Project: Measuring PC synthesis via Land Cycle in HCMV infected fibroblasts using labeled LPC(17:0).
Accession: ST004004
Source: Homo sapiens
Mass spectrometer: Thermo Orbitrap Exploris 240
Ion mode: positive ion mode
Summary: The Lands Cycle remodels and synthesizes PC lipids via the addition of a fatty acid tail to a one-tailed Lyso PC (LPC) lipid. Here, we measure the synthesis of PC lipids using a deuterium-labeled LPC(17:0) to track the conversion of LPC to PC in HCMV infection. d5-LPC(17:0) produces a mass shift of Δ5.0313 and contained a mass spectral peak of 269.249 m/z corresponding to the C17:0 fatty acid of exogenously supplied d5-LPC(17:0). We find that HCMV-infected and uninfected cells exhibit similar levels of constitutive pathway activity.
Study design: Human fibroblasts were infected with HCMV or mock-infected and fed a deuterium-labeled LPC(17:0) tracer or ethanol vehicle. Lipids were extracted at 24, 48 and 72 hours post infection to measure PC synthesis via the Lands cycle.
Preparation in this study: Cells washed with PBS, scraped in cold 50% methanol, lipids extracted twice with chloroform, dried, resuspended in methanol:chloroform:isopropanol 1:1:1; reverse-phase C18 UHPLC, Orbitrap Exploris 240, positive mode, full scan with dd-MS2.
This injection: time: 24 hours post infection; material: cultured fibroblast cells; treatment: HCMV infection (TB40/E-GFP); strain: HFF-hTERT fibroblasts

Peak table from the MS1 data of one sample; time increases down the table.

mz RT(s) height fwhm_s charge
471.214 1030 1.9e5 458 -
899.789 1031 1.2e5 379 -
377.196 1033 9.6e4 284 -
274.274 1037 1.0e5 456 -
358.201 1037 7.5e5 849 -
516.332 1037 9.1e4 298 -
506.311 1038 7.3e4 208 -
489.225 1038 6.0e5 468 1
419.243 1038 1.2e5 468 -
479.320 1040 1.8e5 434 -
535.153 1040 7.1e4 352 -
257.267 1046 4.8e5 844 -
467.165 1047 1.0e5 427 1
517.220 1049 7.2e4 104 1
210.121 1053 6.6e4 309 -
423.214 1056 4.0e5 551 -
526.202 1056 6.6e4 112 -
683.319 1057 1.5e5 260 -
405.210 1057 8.2e4 239 -
404.207 1059 2.8e5 646 -
572.488 1059 1.2e5 359 -
548.358 1060 9.5e4 286 -
662.608 1060 7.8e4 240 -
381.167 1060 5.7e5 470 -
418.259 1060 4.5e5 627 -
427.173 1062 3.1e5 436 -
484.269 1067 4.4e5 651 1
422.217 1067 1.7e5 539 -
376.212 1067 8.6e5 686 -
436.269 1067 6.7e5 658 1
209.117 1067 4.6e5 563 -
464.373 1067 1.2e5 48 -
596.358 1067 6.8e4 28 -
428.176 1068 8.6e4 359 -
610.410 1069 1.2e5 262 -
562.410 1069 2.4e5 383 -
460.306 1069 2.3e5 373 -
503.356 1069 1.2e5 178 1
399.366 1069 7.5e4 92 -
457.136 1070 9.3e4 181 -
478.316 1072 5.6e5 497 -
520.363 1072 4.7e5 408 -
568.363 1072 4.0e5 411 -
672.605 1074 1.4e5 337 1
628.551 1074 3.7e5 273 -
502.353 1074 3.5e5 371 -
398.363 1074 2.4e5 509 -
684.614 1074 1.9e5 339 -
700.635 1074 1.0e5 57 -
740.676 1074 8.6e4 25 -
381.298 1074 7.4e4 134 -
400.181 1075 5.1e5 432 -
285.298 1075 3.4e5 777 -
727.664 1075 2.2e5 197 -
725.366 1075 9.8e4 218 1
665.308 1075 6.8e4 121 -
521.367 1079 1.6e5 363 -
466.259 1081 2.0e5 585 -
600.520 1098 2.8e5 402 -
657.586 1098 1.3e5 112 -
783.727 1098 8.7e4 98 -
563.413 1098 7.0e4 185 1
397.141 1098 6.5e4 124 -
506.348 1099 7.4e4 49 1
448.269 1100 1.2e5 476 -
419.262 1101 1.3e5 474 -
396.332 1102 7.8e4 283 -
410.348 1102 7.0e4 363 -
479.393 1108 1.9e5 391 -
484.155 1108 1.4e5 128 -
528.411 1109 1.4e5 454 -
251.164 1126 1.0e5 432 1
359.205 1132 2.0e5 465 -
442.295 1135 1.2e5 348 -
214.217 1136 7.7e4 128 -
442.228 1152 2.8e5 480 -
225.196 1157 7.2e4 157 -
527.320 1179 6.7e4 254 -
409.162 1183 1.7e5 468 -
454.374 1183 8.7e4 147 -
572.437 1183 1.5e5 493 -
569.367 1186 1.7e5 409 -
594.161 1188 2.7e5 3 -
212.201 1203 7.5e4 373 -
630.479 1205 9.9e4 124 -
521.439 1217 8.9e4 26 -
451.361 1217 8.4e4 96 -
209.201 1217 7.9e4 252 -
414.270 1224 1.8e5 572 -
484.384 1226 1.2e5 414 -
413.266 1228 6.7e5 582 -
535.397 1228 2.5e5 547 -
498.400 1228 1.2e5 419 -
675.553 1240 8.3e4 159 -
564.432 1242 1.5e5 524 -
591.460 1245 3.4e5 548 -
542.426 1245 1.3e5 415 -
674.505 1245 8.8e4 114 -
602.447 1245 7.2e4 63 -
563.428 1245 3.8e5 563 -
